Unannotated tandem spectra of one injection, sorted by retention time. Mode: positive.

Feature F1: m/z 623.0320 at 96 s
540.006 100
623.033 99
477.990 38
558.017 33
475.993 21
393.971 21
455.987 17
413.977 15
415.974 14
541.008 13
331.954 11
351.960 7
457.981 6
289.941 6
353.956 5
559.020 4
269.938 4
395.965 4
478.984 4
125.992 4
373.963 4
287.948 4

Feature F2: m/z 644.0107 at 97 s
602.018 100
644.018 67
518.005 15
562.016 11
637.978 11
541.996 9
435.993 9
248.978 7
639.974 7
303.087 6
391.984 6
393.976 6
337.209 6
455.981 6
583.017 6
221.134 5
231.136 5
331.957 5
505.088 5
521.997 5
537.414 5
248.909 5

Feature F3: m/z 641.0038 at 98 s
602.024 100
603.020 29
582.016 12
540.016 7
562.022 6
604.031 6
455.989 6
532.035 6
518.003 6
424.937 5
372.981 5
622.034 4
286.977 4
542.137 4
356.989 4
385.059 4
437.987 4
306.984 4
502.010 4
191.954 4
457.975 4
519.991 3

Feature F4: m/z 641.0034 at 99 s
602.020 100
641.010 15
603.027 13
582.016 7
619.954 5
540.006 5
517.987 3
539.559 3
455.985 3
604.033 3
537.996 3
308.996 2
637.988 2
617.965 2
318.151 2
601.933 2
512.946 2
204.969 2

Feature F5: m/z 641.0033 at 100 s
602.021 100
641.006 19
603.027 15
582.020 12
540.009 11
601.949 6
455.995 5
637.972 5
631.002 4
477.984 4
542.004 3
394.946 3
184.952 3
517.995 3
345.063 3
623.012 3
620.008 3
337.214 3
393.961 3
469.303 2
562.026 2
423.886 2

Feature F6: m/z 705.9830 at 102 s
644.012 100
602.022 58
705.985 55
645.018 19
685.970 18
582.010 17
643.945 11
622.024 10
665.951 5
120.982 4
197.092 4
520.024 4
561.155 4
583.036 4
703.998 4
374.156 4
251.065 4
677.979 4
678.032 4
645.968 4
392.002 4
657.975 4

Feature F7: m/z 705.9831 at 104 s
644.013 100
602.022 57
705.977 56
582.010 18
455.983 15
685.955 14
645.015 14
622.029 14
603.027 12
685.986 12
671.897 10
643.905 9
125.997 8
540.000 8
134.993 7
657.990 7
337.039 7
467.935 7
583.009 6
329.966 6
331.952 6
639.978 6

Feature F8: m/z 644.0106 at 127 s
602.026 100
644.014 94
582.016 31
601.975 16
517.998 13
456.001 9
619.968 9
637.980 8
371.965 8
542.000 8
538.015 7
579.965 7
584.030 7
373.089 6
204.977 6
540.004 6
356.961 6
382.917 6
617.959 6
418.978 6
274.928 6
563.013 6

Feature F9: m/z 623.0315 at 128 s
623.032 100
540.006 96
477.989 37
558.016 33
475.993 20
393.970 20
455.989 18
413.976 13
415.970 11
331.953 11
541.009 11
351.959 9
289.941 5
457.981 5
478.991 4
269.935 4
373.966 4
291.938 4
329.958 4
333.948 4
125.993 4
290.926 4

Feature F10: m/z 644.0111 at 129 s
602.016 100
644.019 67
603.021 20
562.015 12
518.004 10
539.973 7
435.980 6
415.987 5
541.993 5
637.975 5
229.985 5
538.012 5
333.963 5
598.963 5
210.918 4
322.076 4
621.964 4
540.045 4
391.973 4
445.827 4
563.014 4
563.566 4

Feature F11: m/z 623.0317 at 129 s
540.006 100
623.032 99
477.989 38
558.016 33
393.971 20
475.994 20
455.987 20
415.972 14
331.954 14
413.976 13
541.009 11
351.959 8
289.942 6
457.983 6
353.955 5
478.988 4
559.021 4
373.964 4
287.946 4
395.966 4

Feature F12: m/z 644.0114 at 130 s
602.024 100
644.013 81
455.989 17
393.972 16
603.018 15
582.019 15
518.017 8
637.966 8
562.038 8
604.021 8
538.025 7
540.006 7
435.968 7
622.023 6
639.999 6
249.966 5
433.987 5
229.926 5
287.945 5
123.982 5
245.996 5
477.990 5

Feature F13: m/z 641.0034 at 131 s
602.022 100
603.022 11
640.999 9
540.012 7
622.025 5
631.003 4
518.010 4
637.983 3
403.009 3
562.006 3
582.018 3
624.009 3
583.036 2
535.229 2
427.093 2
518.997 2
538.024 2
300.972 2

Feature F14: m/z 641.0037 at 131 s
602.023 100
539.994 9
640.999 7
455.986 7
518.002 6
603.015 6
582.025 5
603.047 4
455.955 4
519.999 3
328.006 3
602.927 3
522.944 3
395.977 3
601.924 3
619.960 3
520.912 3
605.030 3
637.978 3
316.959 3
623.126 2
204.973 2

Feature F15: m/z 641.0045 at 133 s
602.023 100
603.025 10
540.007 7
582.021 4
475.993 3
455.984 3
456.991 3
601.937 3
371.967 3
518.006 3
583.037 2
413.985 2
622.027 2
337.211 2
351.967 2
478.082 2
547.185 2
186.108 2
637.973 2

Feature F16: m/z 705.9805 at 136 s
644.015 100
705.984 74
602.020 40
603.027 12
685.957 9
582.032 7
406.920 7
686.007 7
531.945 7
645.028 6
455.983 6
518.010 6
361.028 6
556.926 6
685.842 6
638.017 5
283.090 5
464.891 5
441.147 5
247.025 5
282.030 5
658.983 5

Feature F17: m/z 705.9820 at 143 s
644.014 100
705.984 36
602.020 29
645.011 14
582.021 10
470.111 8
685.985 7
643.950 7
603.028 6
591.216 6
371.077 5
657.965 5
460.985 5
251.161 5
299.167 5
184.022 5
218.125 5
547.132 5
124.994 5
476.012 5
239.074 4
196.989 4

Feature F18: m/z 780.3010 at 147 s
780.297 100
365.090 8
251.048 8
633.215 7
299.066 7
538.177 7
778.281 6
762.293 6
315.059 6
364.104 5
396.092 5
378.107 5
338.092 5
426.128 5
601.997 5
409.120 5
352.053 5
371.072 5
622.015 5
156.079 4
252.051 4
254.042 4

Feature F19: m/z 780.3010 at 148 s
780.305 100
622.027 21
378.112 16
348.101 16
539.181 12
633.218 12
393.113 11
332.070 10
469.533 10
158.018 9
380.116 9
256.047 8
474.121 8
328.113 8
371.072 8
267.030 8
515.261 8
297.047 7
330.142 7
778.289 7
270.169 7
235.007 7

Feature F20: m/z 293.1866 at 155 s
202.108 100
145.051 30
123.118 20
102.093 18
103.095 5
146.054 4
203.111 4
162.083 4
291.085 4
99.047 3
101.029 3
204.113 3
245.076 3
249.007 3
193.136 3
228.169 3
120.086 3
130.065 3
273.138 3
277.224 3
280.084 2
247.999 2

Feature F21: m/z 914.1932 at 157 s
293.172 100
294.176 13
644.008 11
291.159 6
295.185 5
292.163 5
381.104 5
622.047 4
630.269 3
513.973 3
633.583 2
660.011 2
768.824 2
771.250 2
645.016 2
365.099 2
644.082 2
343.175 2
765.085 2

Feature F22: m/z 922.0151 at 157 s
922.010 100
301.075 18
790.041 9
302.081 8
634.727 8
303.064 7
359.120 7
569.158 7
645.152 6
536.129 6
590.841 6
654.441 5
791.009 5
456.151 5
790.860 5
430.158 5
644.010 5
229.082 5
643.808 5
609.154 5
674.591 5
220.092 4

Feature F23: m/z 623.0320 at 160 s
540.006 100
623.032 94
477.989 44
558.017 32
475.993 24
393.970 23
455.989 21
413.975 15
415.971 14
331.955 12
541.007 12
351.960 9
457.983 9
289.942 7
353.954 5
291.938 5
290.927 5
478.990 5
395.964 5
559.019 4
329.958 4
333.949 4

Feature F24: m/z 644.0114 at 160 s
644.009 100
602.026 93
518.005 17
603.024 16
393.978 16
379.130 15
540.013 14
371.960 13
582.037 12
619.949 11
379.088 11
181.097 9
249.099 9
430.170 9
255.156 8
381.151 8
538.003 8
639.970 8
340.172 8
455.983 8
248.971 8
435.995 7

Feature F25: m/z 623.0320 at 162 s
540.005 100
623.031 95
477.988 37
558.016 33
475.995 24
393.970 23
455.986 20
415.971 15
413.976 15
331.954 13
541.008 11
351.960 9
289.942 7
457.982 7
353.954 5
373.963 5
478.990 5
287.947 4
395.964 4
333.949 4
329.958 4
311.947 4

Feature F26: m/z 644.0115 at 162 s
602.021 100
644.008 51
540.004 17
379.135 17
603.006 14
637.979 14
622.010 12
582.015 11
518.015 10
415.964 10
583.026 9
99.996 8
258.153 7
327.132 7
213.116 7
414.148 7
289.965 7
639.957 6
324.072 6
367.108 6
463.107 6
562.029 6

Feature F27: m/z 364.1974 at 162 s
113.061 100
243.141 23
355.192 15
207.122 14
136.076 14
225.133 12
337.210 10
114.057 8
244.120 8
256.061 8
248.118 7
228.141 7
131.086 7
95.049 7
268.097 6
206.044 6
220.059 6
244.152 6
228.078 5
195.150 5
167.109 5
359.250 5

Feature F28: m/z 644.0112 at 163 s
602.023 100
644.011 73
582.022 18
455.986 9
517.990 9
393.969 8
603.002 7
540.007 7
288.144 7
641.024 7
602.151 6
271.931 6
295.089 6
340.024 6
490.842 6
622.062 6
198.118 5
363.188 5
434.984 5
126.052 5
599.957 5
604.012 5

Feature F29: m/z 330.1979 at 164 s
237.134 100
166.060 57
261.135 48
279.143 30
171.146 23
116.073 23
220.111 20
233.138 17
110.070 16
116.110 15
251.153 15
238.137 12
209.137 12
269.122 12
213.120 12
239.147 11
262.141 10
234.142 10
304.211 10
203.077 9
117.112 9
158.090 9

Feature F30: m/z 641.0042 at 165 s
602.022 100
603.026 19
641.003 12
145.021 6
393.969 6
518.011 5
604.026 5
539.992 4
179.080 4
393.162 4
300.221 4
330.122 4
185.169 4
622.015 4
186.178 4
582.008 4
287.166 4
396.992 3
255.116 3
583.048 3
474.276 3
101.068 3

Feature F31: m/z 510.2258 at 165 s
466.236 100
467.242 28
221.081 19
407.163 17
127.034 10
245.119 10
222.086 10
145.044 9
468.234 8
263.132 8
217.122 8
389.156 7
203.071 7
408.167 6
281.136 6
227.105 4
189.125 4
173.133 4
186.108 3
185.099 3
147.078 3
246.122 3

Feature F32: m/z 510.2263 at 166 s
466.237 100
221.083 33
407.167 24
467.239 18
145.044 17
127.035 16
263.126 12
281.140 12
217.123 11
203.074 10
245.116 10
111.057 9
189.130 8
222.079 8
510.233 7
186.105 7
261.086 7
389.152 6
390.154 6
408.168 5
246.121 5
185.096 4

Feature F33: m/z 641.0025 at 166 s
602.026 100
603.025 12
641.008 12
540.003 8
601.889 6
435.975 5
215.143 5
601.941 5
622.022 5
369.178 5
582.027 4
637.959 4
580.232 4
282.092 4
156.078 4
393.978 4
455.233 4
261.041 4
250.069 4
230.149 3
221.073 3
227.960 3

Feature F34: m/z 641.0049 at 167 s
602.026 100
603.025 20
622.031 9
540.001 8
393.991 7
215.139 6
113.053 6
455.965 5
344.154 5
297.099 5
212.052 5
548.197 5
582.012 5
282.140 4
527.339 4
316.933 4
202.105 4
490.692 4
249.156 4
333.960 4
516.977 4
320.979 4

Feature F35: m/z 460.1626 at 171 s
221.081 100
130.052 50
203.069 40
217.121 27
175.076 24
199.113 24
245.115 18
235.041 14
277.089 14
157.106 14
171.119 12
227.112 10
263.125 10
159.078 10
201.127 10
222.081 9
187.112 9
204.071 9
183.118 8
203.099 8
295.098 8
249.090 8

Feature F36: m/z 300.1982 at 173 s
202.107 100
216.122 63
102.094 54
123.118 22
143.119 22
159.066 19
239.089 18
145.051 16
242.136 13
203.110 10
217.125 8
128.107 7
193.137 7
228.129 7
99.045 7
284.187 6
115.040 6
103.097 5
176.092 5
257.245 5
228.049 4
175.115 4

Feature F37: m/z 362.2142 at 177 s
114.130 100
175.119 34
257.160 19
231.113 13
214.086 12
288.201 11
344.201 8
201.129 8
337.198 7
289.193 7
115.135 6
230.132 6
215.142 6
185.099 6
120.081 6
156.105 6
213.123 5
135.082 5
243.146 5
197.134 5
328.124 5
271.171 4

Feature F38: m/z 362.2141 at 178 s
114.129 100
214.085 20
175.119 17
257.165 16
288.202 14
231.112 14
185.105 13
120.083 12
344.199 9
115.133 8
201.123 8
203.120 7
271.178 6
159.084 5
259.103 5
199.155 4
258.162 4
183.116 4
261.199 4
215.090 4
262.189 4
228.166 4

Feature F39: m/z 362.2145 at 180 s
114.129 100
175.120 28
120.080 14
344.199 13
115.133 13
257.161 11
201.122 11
214.086 11
288.209 9
158.093 7
271.172 7
337.209 7
345.198 6
199.155 6
159.093 5
171.095 4
114.094 4
243.145 4
285.209 4
198.115 4
218.118 4
142.101 4

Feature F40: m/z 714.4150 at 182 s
714.415 100
696.407 15
697.406 9
684.401 8
488.242 7
622.024 5
366.248 5
665.365 4
686.419 4
601.334 4
470.239 4
552.276 4
383.270 4
227.174 4
344.184 3
142.093 3
583.309 3
365.245 3
566.292 3
602.334 3
348.238 3
471.207 3

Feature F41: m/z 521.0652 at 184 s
521.072 100
429.127 54
455.100 21
313.082 21
291.055 18
430.133 16
205.026 15
231.012 14
428.121 12
189.053 11
427.110 11
456.103 11
273.087 10
194.083 9
295.069 9
178.063 9
285.108 8
149.028 8
379.041 8
256.062 7
231.037 7
407.426 7

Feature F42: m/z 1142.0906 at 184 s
521.064 100
522.067 24
523.063 13
291.063 4
455.107 3
524.064 2

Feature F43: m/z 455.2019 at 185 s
296.113 100
178.087 94
132.081 60
278.104 19
297.115 18
120.083 14
179.091 14
133.083 6
147.030 4
201.120 3
229.163 3
250.105 3
200.144 3
144.103 2
298.103 2
170.059 2
228.133 2
217.126 2
230.085 2
130.067 2
453.254 2
273.154 2

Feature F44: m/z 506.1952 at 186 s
113.061 100
185.099 14
281.040 10
352.079 9
465.125 8
301.054 8
252.033 8
478.103 8
407.107 7
244.020 7
479.139 7
282.063 7
381.113 7
386.133 7
244.092 6
270.052 6
348.088 6
468.129 6
247.118 6
337.096 6
464.096 6
320.044 6

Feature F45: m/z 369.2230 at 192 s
178.051 100
114.128 75
234.112 35
206.044 22
175.120 17
100.115 16
358.212 11
271.177 10
120.083 10
214.086 9
185.104 9
285.189 8
231.114 7
115.133 6
295.105 6
179.055 6
211.145 4
302.215 4
369.223 4
245.151 3
170.130 3
235.121 3

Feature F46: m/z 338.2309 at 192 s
114.129 100
120.082 50
175.121 19
288.205 13
178.052 13
130.099 13
271.180 12
143.085 11
219.149 10
313.203 10
205.063 9
143.116 9
233.160 9
217.003 9
213.161 8
295.053 8
114.065 8
272.007 8
248.145 8
98.108 7
130.074 7
166.081 7

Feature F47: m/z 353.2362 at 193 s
114.129 100
249.157 38
136.075 30
175.117 24
192.066 23
336.177 19
158.117 19
185.106 18
277.157 11
115.132 10
288.203 8
195.072 7
195.118 7
120.085 7
351.175 7
271.176 6
318.164 6
137.080 5
151.050 5
227.180 5
272.168 5
176.125 5

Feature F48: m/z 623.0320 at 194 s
540.005 100
623.031 94
477.988 39
558.016 33
475.992 23
393.969 21
455.987 20
415.972 15
413.976 14
541.009 13
331.955 12
351.961 10
289.944 7
457.983 7
395.964 5
353.956 5
478.986 5
373.964 5
333.947 5
287.948 4
125.993 4
290.927 4

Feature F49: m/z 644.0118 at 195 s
602.026 100
644.015 44
603.026 22
562.005 14
622.018 12
583.015 11
455.983 10
201.090 10
215.135 10
248.981 9
538.005 9
415.985 8
150.056 8
262.106 7
393.967 7
100.117 7
468.932 7
637.966 7
582.024 7
597.310 6
173.096 6
185.087 6

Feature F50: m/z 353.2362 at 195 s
114.128 100
192.066 49
136.078 24
249.161 19
175.120 11
158.119 10
234.111 7
185.104 6
336.184 6
158.098 6
193.075 5
115.131 5
281.076 5
227.184 5
351.174 4
220.066 4
130.123 3
288.200 3
271.181 3
143.082 3
319.182 3
137.076 3

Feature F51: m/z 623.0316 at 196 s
540.005 100
623.032 93
477.988 38
558.015 33
475.992 24
393.970 21
455.986 19
415.972 15
413.975 15
541.008 12
331.953 12
351.960 8
289.943 7
457.982 6
395.964 4
353.955 4
269.936 4
287.944 4
478.986 4
291.938 4
559.021 4
373.964 4

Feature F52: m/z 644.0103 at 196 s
641.326 100
602.022 66
642.324 45
644.011 44
597.298 33
598.299 22
540.272 18
185.104 16
637.975 12
280.124 10
278.114 9
518.019 9
542.002 8
603.033 8
582.037 8
124.941 8
281.140 7
263.127 7
540.005 7
639.971 7
197.131 6
213.115 6

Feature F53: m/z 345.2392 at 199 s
114.129 100
175.120 25
233.164 25
120.082 15
185.104 13
288.202 11
261.158 9
271.176 7
115.128 4
302.216 4
100.113 4
234.167 4
219.148 3
255.139 3
289.204 2
176.120 2
116.073 2
227.174 2

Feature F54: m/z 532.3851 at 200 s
114.130 100
289.189 25
402.274 16
515.355 11
115.131 10
261.200 7
357.220 6
120.085 4
403.272 4
177.091 4
516.373 4
210.147 3
290.196 3
221.079 3
227.177 3
288.200 3
100.108 3
385.106 2
229.047 2
130.087 2
175.127 2
374.242 2

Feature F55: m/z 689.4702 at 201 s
689.471 100
114.128 47
402.274 34
515.361 22
289.190 18
175.118 9
288.201 8
403.276 8
261.196 8
516.362 7
185.104 4
290.194 4
115.132 4
357.214 2
239.150 2
262.199 2
374.279 2
210.151 2
404.277 2
271.174 1
548.357 1
227.175 1

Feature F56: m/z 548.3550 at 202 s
548.355 100
374.245 53
175.121 52
233.168 38
114.130 33
288.208 30
120.080 24
375.242 23
261.161 20
185.104 19
115.132 14
234.167 14
493.998 13
271.166 12
142.082 11
233.129 9
143.077 9
213.119 9
401.294 9
245.117 8
403.950 7
310.083 7

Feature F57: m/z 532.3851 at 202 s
114.129 100
289.191 19
402.270 17
115.132 13
261.195 10
261.160 9
175.118 9
213.125 8
290.194 8
223.142 8
203.074 7
233.165 7
208.061 7
297.144 7
374.244 6
221.079 6
515.369 6
120.084 5
516.353 5
243.137 5
199.110 5
357.212 5

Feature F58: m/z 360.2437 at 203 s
114.128 100
100.114 34
249.158 25
136.075 22
175.119 16
185.104 10
285.192 8
115.132 8
302.217 8
277.153 7
176.129 4
187.143 3
203.111 3
137.078 2
101.116 2
224.162 2

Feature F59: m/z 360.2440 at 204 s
114.128 100
136.077 32
100.113 29
249.159 19
175.119 16
302.219 13
115.131 10
285.191 9
277.156 8
203.116 7
185.102 7
173.135 6
199.179 5
253.168 4
137.081 4
337.204 4
250.158 4
156.103 3
116.073 3
177.086 3
163.075 3
249.125 2

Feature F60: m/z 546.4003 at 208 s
114.129 100
289.192 56
402.276 42
290.192 22
261.194 19
403.280 17
100.114 11
529.373 11
115.132 10
374.283 8
224.164 8
371.229 6
530.376 5
295.190 4
288.201 3
261.159 3
192.105 3
198.130 3
225.168 3
404.276 3
277.185 2
262.197 2

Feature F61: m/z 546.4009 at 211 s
114.129 100
289.190 49
402.279 39
100.115 28
261.194 17
529.380 11
403.277 11
388.261 9
115.132 9
175.123 8
290.193 8
185.104 6
174.136 6
224.164 5
262.202 5
371.232 5
302.215 5
233.168 4
346.117 4
281.083 4
285.201 4
198.127 4

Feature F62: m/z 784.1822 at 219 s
185.098 100
740.189 74
741.192 35
784.180 21
742.198 13
186.102 10
681.119 9
555.093 6
556.094 4
187.094 3
682.120 3
743.188 3
126.026 2

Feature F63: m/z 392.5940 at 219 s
185.099 100
300.064 17
126.025 14
258.054 10
277.154 10
186.101 8
170.073 5
229.048 4
187.091 4
278.159 4
180.101 4
229.087 2
127.032 2
301.064 2
196.055 2
259.058 2
183.147 2
169.064 2

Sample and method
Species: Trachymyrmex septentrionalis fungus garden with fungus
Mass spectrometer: maXis
Study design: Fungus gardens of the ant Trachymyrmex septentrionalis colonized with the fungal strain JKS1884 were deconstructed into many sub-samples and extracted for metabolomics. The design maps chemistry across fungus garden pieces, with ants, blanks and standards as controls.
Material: fungus garden
Method: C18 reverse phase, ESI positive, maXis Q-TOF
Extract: dichloromethane-methanol 2:1
Strain: JKS1884
Study: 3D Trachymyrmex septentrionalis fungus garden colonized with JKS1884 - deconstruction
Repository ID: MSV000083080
